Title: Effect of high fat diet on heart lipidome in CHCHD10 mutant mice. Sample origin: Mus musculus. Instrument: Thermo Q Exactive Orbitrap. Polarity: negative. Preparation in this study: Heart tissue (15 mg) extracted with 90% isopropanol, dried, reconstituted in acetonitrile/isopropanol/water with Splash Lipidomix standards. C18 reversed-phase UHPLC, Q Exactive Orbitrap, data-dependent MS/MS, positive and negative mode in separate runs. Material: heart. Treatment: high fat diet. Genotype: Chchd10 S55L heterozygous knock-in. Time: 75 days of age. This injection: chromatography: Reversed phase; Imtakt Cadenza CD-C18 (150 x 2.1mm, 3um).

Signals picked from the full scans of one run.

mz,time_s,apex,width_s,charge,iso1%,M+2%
814.559,1128,5.6e5,14,1,63,-
868.605,1128,3.6e5,9,-,-,-
754.542,1128,3.4e5,8,-,-,-
840.574,1128,3.1e5,8,-,-,-
1183.720,1128,3.0e5,8,1,68,-
887.561,1128,2.9e5,18,-,-,-
784.512,1128,2.3e5,5,-,-,-
1466.061,1128,2.3e5,5,1,62,-
922.582,1128,1.9e5,6,-,-,-
780.554,1129,3.8e5,13,1,54,-
592.528,1129,2.4e5,7,-,-,-
1492.077,1129,2.4e5,8,1,82,-
577.546,1129,1.2e5,6,-,-,-
896.497,1131,4.9e5,16,1,49,-
864.515,1131,4.1e5,14,-,-,-
953.475,1131,3.4e5,11,1,54,-
1527.119,1131,3.3e5,7,-,-,-
866.468,1131,2.5e5,6,-,-,-
236.105,1131,7.7e4,7,-,-,-
766.425,1133,6.0e5,14,-,-,-
851.508,1133,3.3e5,17,-,-,-
953.622,1133,3.2e5,15,-,-,-
215.468,1133,1.0e5,10,-,-,-
215.464,1133,7.7e4,13,-,-,-
866.624,1134,3.7e5,14,-,-,-
766.978,1134,3.6e5,9,-,-,-
949.600,1135,3.4e5,13,-,-,-
1565.961,1135,3.3e5,25,-,-,-
216.217,1135,3.2e5,8,-,-,-
865.617,1135,2.9e5,11,-,-,-
830.547,1135,2.5e5,10,-,-,-
303.232,1135,2.4e5,8,-,-,-
850.501,1136,4.7e5,15,-,-,-
1265.982,1136,4.4e5,537,-,-,-
1526.112,1136,2.5e5,15,-,-,-
216.212,1136,1.3e5,13,-,-,-
897.595,1137,4.3e5,16,-,-,-
870.577,1137,4.0e5,11,1,66,-
948.593,1138,4.7e5,15,-,-,-
860.545,1138,4.2e5,11,1,55,-
796.584,1139,5.7e5,11,1,51,-
762.542,1139,4.9e5,14,1,50,-
1540.130,1139,3.0e5,6,1,73,-
835.607,1139,2.1e5,3,-,-,-
915.598,1141,5.5e5,13,1,64,-
772.593,1141,4.3e5,8,1,47,-
726.542,1141,1.9e5,6,-,-,-
873.599,1142,5.7e5,10,1,54,-
846.577,1142,5.1e5,11,-,-,-
858.527,1142,2.3e5,7,-,-,-
849.584,1142,1.5e5,5,-,-,-
249.978,1142,1.2e5,11,-,-,-
214.155,1142,1.2e5,9,-,-,-
889.584,1142,1.2e5,8,-,-,-
900.592,1143,2.4e5,6,-,-,-
821.639,1143,2.2e5,7,1,67,-
773.530,1143,1.3e5,7,-,-,-
592.528,1143,1.0e5,7,-,-,-
1584.936,1144,2.9e5,7,1,80,-
820.560,1144,2.2e5,7,1,67,-
634.881,1144,1.6e5,10,-,-,-
815.565,1144,1.3e5,6,-,-,-
695.994,1144,1.1e5,8,-,-,-
756.553,1145,3.7e5,9,1,44,-
1566.146,1145,1.7e5,6,-,-,-
841.644,1146,1.7e5,8,-,-,-
894.621,1146,1.5e5,11,-,-,-
887.466,1146,1.3e5,9,-,-,-
1508.065,1148,6.1e5,10,1,89,-
1465.968,1148,5.4e5,383,-,-,-
826.499,1148,4.6e5,13,1,67,-
872.497,1148,4.1e5,13,1,82,-
840.513,1148,4.0e5,7,1,35,-
1516.132,1148,2.1e5,7,-,-,-
283.264,1148,8.4e4,29,-,-,-
873.672,1149,2.8e5,11,1,70,-
1586.150,1149,2.5e5,7,1,129,92
567.509,1149,1.1e5,10,-,-,-
234.979,1149,5.6e4,8,-,-,-
536.504,1150,6.1e5,9,1,36,-
744.080,1150,2.9e5,7,-,-,-
235.868,1150,1.0e5,11,-,-,-
235.873,1150,1.0e5,10,-,-,-
650.499,1151,6.4e5,11,1,44,-
1312.055,1151,5.1e5,7,1,92,-
1558.919,1151,3.9e5,8,1,79,-
1561.137,1151,3.8e5,11,-,-,-
929.475,1151,3.2e5,9,-,-,-
929.622,1151,2.8e5,14,-,-,-
1548.095,1151,2.7e5,7,1,67,-
743.018,1151,2.2e5,6,-,-,-
712.529,1152,6.5e5,9,1,38,-
1540.069,1152,3.8e5,8,1,119,-
279.232,1152,2.5e5,9,-,-,-
1462.120,1152,2.2e5,5,-,-,-
1502.110,1152,2.0e5,10,1,105,-
312.171,1152,7.4e4,17,-,-,-
210.384,1152,5.4e4,8,-,-,-
813.537,1153,2.4e5,14,-,-,-
840.575,1153,2.4e5,15,1,63,-
1560.134,1154,5.0e5,10,-,-,-
1554.133,1154,4.2e5,6,-,-,-
1562.143,1154,2.7e5,14,1,45,-
773.979,1154,2.0e5,7,-,-,-
1165.989,1156,2.1e5,134,-,-,-
1566.088,1156,1.7e5,7,-,-,-
878.515,1156,1.6e5,5,-,-,-
961.627,1156,1.4e5,5,-,-,-
904.503,1156,1.3e5,5,-,-,-
592.529,1156,1.3e5,14,-,-,-
818.532,1157,4.3e5,11,1,82,-
779.564,1157,2.8e5,13,-,-,-
1307.068,1157,1.8e5,5,-,-,-
899.580,1157,1.2e5,6,-,-,-
852.578,1157,9.9e4,7,-,-,-
1580.161,1158,5.9e5,9,1,86,42
676.512,1158,3.2e5,6,1,37,-
562.519,1158,1.9e5,9,1,54,-
219.014,1158,1.3e5,8,-,-,-
1133.705,1158,1.2e5,8,-,-,-
747.516,1158,9.9e4,6,-,-,-
814.595,1159,5.9e5,11,1,36,-
804.579,1159,5.4e5,20,-,-,-
866.629,1159,3.8e5,10,1,56,-
899.615,1159,3.7e5,9,1,62,-
912.594,1159,2.2e5,8,1,46,-
1161.727,1159,2.0e5,13,-,-,-
864.577,1159,1.1e5,8,-,-,-
294.179,1159,9.1e4,24,-,-,-
872.595,1160,3.3e5,15,1,84,58
822.602,1160,2.7e5,9,-,-,-
926.610,1160,2.2e5,10,1,54,-
924.597,1160,2.1e5,9,-,-,-
886.554,1160,1.4e5,5,-,-,-
887.566,1160,1.3e5,11,-,-,-
236.105,1160,1.1e5,6,-,-,-
1592.165,1161,1.9e5,8,1,114,-
249.978,1161,1.8e5,16,-,-,-
1558.085,1161,1.4e5,10,-,-,-
235.925,1161,1.1e5,8,-,-,-
890.533,1162,3.0e5,11,-,-,-
1356.082,1162,2.3e5,10,1,97,-
937.482,1162,1.5e5,7,-,-,-
980.645,1162,1.4e5,5,-,-,-
1159.719,1164,6.2e5,14,1,67,-
1578.147,1164,5.7e5,11,1,86,-
1265.810,1164,5.2e5,11,1,78,-
923.515,1164,1.9e5,10,-,-,-
794.147,1164,1.8e5,7,-,-,-
793.130,1165,2.7e5,13,3,128,-
979.487,1165,2.1e5,11,1,55,-
850.512,1165,1.5e5,9,-,-,-
340.203,1165,1.1e5,7,-,-,-
810.599,1166,3.0e5,10,1,56,-
780.585,1166,2.3e5,5,-,-,-
876.517,1167,3.9e5,13,1,77,-
922.512,1167,3.2e5,11,-,-,-
863.551,1167,2.1e5,9,-,-,-
1267.817,1167,2.1e5,11,-,-,-
928.532,1167,2.1e5,11,-,-,-
1266.982,1167,1.4e5,11,-,-,-
892.481,1167,1.3e5,7,-,-,-
891.533,1167,1.1e5,10,-,-,-
1539.112,1168,3.5e5,10,1,23,-
1584.098,1168,2.7e5,10,1,85,-
1281.843,1168,2.4e5,8,1,84,-
1573.133,1168,2.0e5,9,1,69,-
1513.106,1168,1.6e5,7,-,-,-
979.638,1168,1.5e5,10,-,-,-
851.518,1168,1.2e5,10,-,-,-
940.485,1168,1.1e5,11,-,-,-
848.582,1168,6.1e4,7,-,-,-
891.598,1169,5.3e5,9,1,64,24
805.581,1169,3.2e5,18,-,-,-
852.512,1169,1.5e5,7,-,-,-
664.309,1169,1.4e5,6,-,-,-
738.544,1169,1.3e5,5,-,-,-
853.526,1169,9.8e4,6,-,-,-
632.885,1169,7.7e4,17,-,-,-
231.931,1170,3.4e5,24,-,-,-
297.152,1170,1.4e5,10,-,-,-
473.282,1170,1.4e5,23,-,-,-
326.187,1170,1.0e5,9,-,-,-
265.147,1170,8.6e4,10,-,-,-
602.891,1170,8.3e4,7,-,-,-
1470.083,1170,8.1e4,5,-,-,-
633.885,1170,7.6e4,22,-,-,-
481.332,1170,6.8e4,11,-,-,-
864.611,1172,4.8e5,9,1,63,-
760.587,1172,1.2e5,10,-,-,-
886.519,1172,1.2e5,6,-,-,-
592.365,1172,8.9e4,16,2,79,-
634.543,1172,8.4e4,5,3,186,-
816.611,1173,5.4e5,10,1,51,-
1520.105,1173,5.4e5,8,1,91,50
894.623,1173,3.9e5,9,1,70,-
746.550,1173,3.5e5,7,1,47,-
1494.090,1173,3.2e5,8,1,111,67
1452.078,1173,3.1e5,7,1,110,44
1518.092,1173,2.3e5,10,1,92,-
880.499,1173,1.7e5,5,-,-,-
296.437,1173,1.3e5,7,-,-,-
1525.091,1173,1.2e5,5,-,-,-
379.268,1173,1.1e5,11,-,-,-
1534.104,1173,1.0e5,7,-,-,-
296.688,1173,9.6e4,6,-,-,-
747.516,1173,9.5e4,10,-,-,-
737.575,1173,9.3e4,6,-,-,-
312.172,1173,9.0e4,17,-,-,-
813.539,1174,3.5e5,8,1,56,-
802.576,1174,3.4e5,13,-,-,-
1526.094,1174,2.2e5,7,1,73,-
870.621,1175,4.1e5,9,-,-,-
1530.138,1175,4.1e5,15,1,88,-
874.578,1175,4.0e5,10,1,50,-
1185.626,1175,3.1e5,7,-,-,-
1366.979,1175,2.2e5,42,-,-,-
749.999,1175,1.4e5,8,-,-,-
844.546,1176,5.8e5,10,1,57,-
1381.856,1176,3.4e5,7,1,61,36
750.635,1176,2.4e5,8,-,-,-
1563.155,1176,2.0e5,10,-,-,-
908.602,1176,1.6e5,7,-,-,-
1594.197,1177,6.5e5,9,1,114,55
1581.166,1177,4.6e5,17,-,-,-
1488.137,1177,4.4e5,7,1,95,59
1379.975,1177,4.0e5,7,2,118,-
986.169,1177,3.5e5,8,2,115,-
1466.973,1177,1.8e5,210,-,-,-
1554.143,1179,5.0e5,14,1,85,103
831.971,1179,3.1e5,11,2,104,-
833.226,1179,2.9e5,11,1,54,-
884.575,1179,2.0e5,13,-,-,-
1019.539,1179,1.8e5,6,-,-,-
1535.187,1179,1.7e5,8,-,-,-
1566.965,1179,1.2e5,21,-,-,-
908.639,1180,5.6e5,24,-,-,-
916.571,1180,4.0e5,14,-,-,-
208.405,1180,3.7e5,10,-,-,-
1509.171,1180,3.0e5,8,1,94,-
973.688,1180,2.1e5,7,-,-,-
876.594,1180,1.8e5,9,-,-,-
208.280,1180,1.3e5,9,-,-,-
208.656,1180,6.3e4,9,-,-,-
1365.975,1181,6.2e5,509,-,-,-
831.992,1181,2.5e5,14,-,-,-
962.566,1181,2.4e5,9,1,78,-
1532.153,1181,2.0e5,11,-,-,-
820.619,1183,5.2e5,15,1,51,-
909.642,1183,3.4e5,24,-,-,-
1572.934,1183,1.5e5,8,1,92,-
1235.748,1184,4.7e5,23,1,95,-
793.599,1184,3.9e5,10,-,-,-
1355.841,1184,3.8e5,9,1,101,38
1563.260,1184,2.4e5,6,-,-,-
917.574,1184,2.3e5,14,1,55,-
652.514,1184,9.2e4,8,-,-,-
703.549,1185,4.9e5,10,1,24,-
1553.201,1185,4.2e5,9,1,90,-
866.629,1185,2.7e5,18,1,66,-
968.583,1185,1.8e5,28,-,-,-
1590.147,1187,2.6e5,7,1,83,36
816.577,1188,5.5e5,17,1,58,-
754.567,1188,5.1e5,13,1,23,-
843.594,1188,3.3e5,17,-,-,-
804.584,1188,1.9e5,7,-,-,-
924.527,1188,7.9e4,9,-,-,-
1543.182,1188,7.4e4,9,-,-,-
1514.152,1189,4.8e5,9,1,81,49
1485.174,1189,1.8e5,6,-,-,-
892.607,1189,1.3e5,7,-,-,-
1233.733,1189,1.0e5,13,-,-,-
1487.178,1189,7.9e4,5,-,-,-
1547.120,1189,7.8e4,20,1,112,-
1522.119,1190,4.2e5,8,1,65,39
866.590,1190,3.2e5,14,-,-,-
769.621,1190,2.3e5,9,1,43,-
857.566,1190,1.9e5,12,-,-,-
799.604,1190,1.9e5,13,-,-,-
837.547,1190,1.5e5,13,-,-,-
1579.213,1190,1.5e5,7,-,-,-
1331.097,1190,1.5e5,6,1,79,-
1511.189,1190,1.5e5,10,1,67,-
820.548,1190,1.3e5,12,-,-,-
233.154,1190,1.1e5,10,-,-,-
214.659,1190,8.1e4,9,-,-,-
890.565,1190,7.2e4,6,-,-,-
845.634,1190,7.0e4,7,-,-,-
848.595,1191,4.5e5,14,-,-,-
923.646,1191,2.4e5,16,1,69,-
868.605,1191,2.0e5,15,-,-,-
1537.207,1191,1.5e5,7,-,-,-
842.629,1191,1.4e5,9,1,66,-
1454.096,1191,1.3e5,6,1,87,-
942.585,1191,1.2e5,13,-,-,-
878.533,1191,1.0e5,10,-,-,-
1562.128,1191,9.9e4,9,-,-,-
297.243,1191,8.0e4,12,-,-,-
1239.772,1191,7.4e4,19,-,-,-
892.555,1191,5.7e4,12,-,-,-
613.516,1192,6.1e5,10,1,36,9
798.600,1192,2.3e5,10,-,-,-
586.497,1192,2.2e5,10,1,34,28
1263.073,1192,2.1e5,7,1,97,-
879.549,1192,1.7e5,10,-,-,-
847.569,1192,1.2e5,9,-,-,-
722.605,1192,1.1e5,6,-,-,-
861.713,1192,1.1e5,7,-,-,-
713.526,1192,7.3e4,7,-,-,-
1497.105,1192,6.4e4,6,-,-,-
862.520,1192,5.7e4,6,-,-,-
550.520,1192,5.3e4,6,-,-,-
1279.826,1193,6.2e5,10,1,89,36
897.633,1193,5.4e5,13,1,41,-
695.504,1193,2.9e5,13,1,71,20
535.520,1193,2.5e5,9,-,-,-
819.616,1193,1.5e5,12,-,-,-
872.653,1193,1.4e5,13,1,49,-
867.595,1193,1.4e5,16,-,-,-
943.598,1193,1.4e5,10,1,58,-
625.553,1193,1.3e5,8,1,63,-
930.546,1193,1.0e5,10,1,65,-
848.700,1193,9.2e4,10,-,-,-
988.581,1193,9.2e4,7,-,-,-
764.525,1193,7.6e4,24,-,-,-
675.537,1193,7.2e4,8,-,-,-
852.525,1193,6.2e4,10,-,-,-
896.640,1195,2.4e5,10,-,-,-
811.528,1195,2.0e5,18,1,41,-
994.598,1195,1.5e5,9,-,-,-
645.542,1195,1.5e5,18,1,43,-
878.591,1195,9.3e4,17,1,63,-
681.522,1195,9.2e4,12,-,-,-
746.513,1195,8.0e4,13,-,-,-
664.514,1195,8.0e4,10,-,-,-
914.625,1195,7.1e4,7,-,-,-
853.532,1195,6.6e4,8,1,40,-
628.553,1196,2.8e5,16,1,44,-
869.610,1196,8.0e4,14,1,80,-
969.587,1196,7.8e4,15,-,-,-
722.550,1197,4.0e5,8,1,45,-
898.581,1197,1.6e5,14,1,50,-
910.619,1197,1.0e5,8,1,71,-
1331.819,1197,8.3e4,8,1,82,-
618.524,1197,7.3e4,6,-,-,-
1261.765,1197,7.0e4,9,-,-,-
625.516,1197,6.8e4,16,-,-,-
1504.111,1198,1.0e5,6,1,97,68
1571.123,1198,9.5e4,8,1,152,99
934.619,1198,8.7e4,7,-,-,-
827.516,1198,7.3e4,5,-,-,-
1313.088,1198,7.2e4,5,-,-,-
1208.719,1198,6.5e4,13,-,-,-
924.597,1198,6.1e4,7,-,-,-
825.605,1199,4.8e5,8,1,63,20
912.536,1199,3.6e5,7,1,40,19
1564.167,1199,2.6e5,8,1,111,-
835.532,1199,2.0e5,19,-,-,-
1590.182,1199,1.6e5,9,1,81,36
612.514,1199,1.1e5,7,-,-,-
1561.202,1199,1.0e5,6,-,-,-
963.642,1199,1.0e5,8,-,-,-
870.565,1199,7.7e4,9,1,66,-
929.527,1199,7.7e4,9,-,-,-
1528.108,1199,7.1e4,7,1,117,-
1538.137,1199,6.2e4,5,-,-,-
767.576,1199,5.4e4,8,-,-,-
861.540,1200,5.9e5,9,-,-,-
639.532,1200,4.5e5,10,1,39,11
1554.126,1200,4.0e5,8,1,106,-
839.558,1200,3.9e5,9,1,44,-
1199.795,1200,1.4e5,9,1,80,43
715.576,1200,1.4e5,8,1,37,-
1520.105,1200,1.3e5,19,1,88,-
1576.106,1200,1.1e5,7,1,104,-
907.521,1200,8.2e4,9,-,-,-
1535.180,1200,6.7e4,13,-,-,-
777.126,1200,6.6e4,8,-,-,-
845.611,1200,6.5e4,13,-,-,-
622.542,1202,5.4e5,10,1,49,-
1237.762,1202,2.6e5,45,1,62,-
584.526,1202,2.5e5,8,-,-,-
1217.785,1202,1.3e5,9,1,42,-
1034.738,1202,1.1e5,10,1,67,-
1570.120,1202,1.0e5,10,-,-,-
963.494,1202,9.1e4,10,1,83,-
1135.719,1202,7.4e4,14,1,59,-
1552.113,1202,6.1e4,7,1,129,-
782.570,1203,2.5e5,12,1,59,-
1544.103,1203,2.5e5,9,1,84,50
786.526,1203,1.4e5,12,1,59,-
1166.990,1203,5.7e4,10,-,-,-
601.516,1204,1.5e5,8,1,38,-
766.572,1204,1.2e5,27,-,-,-
803.519,1204,1.2e5,13,-,-,-
1496.105,1204,1.2e5,13,1,94,-
1464.101,1204,7.5e4,5,1,81,-
936.583,1204,6.5e4,9,-,-,-
1472.106,1204,6.5e4,9,1,100,100
844.481,1204,5.4e4,7,-,-,-
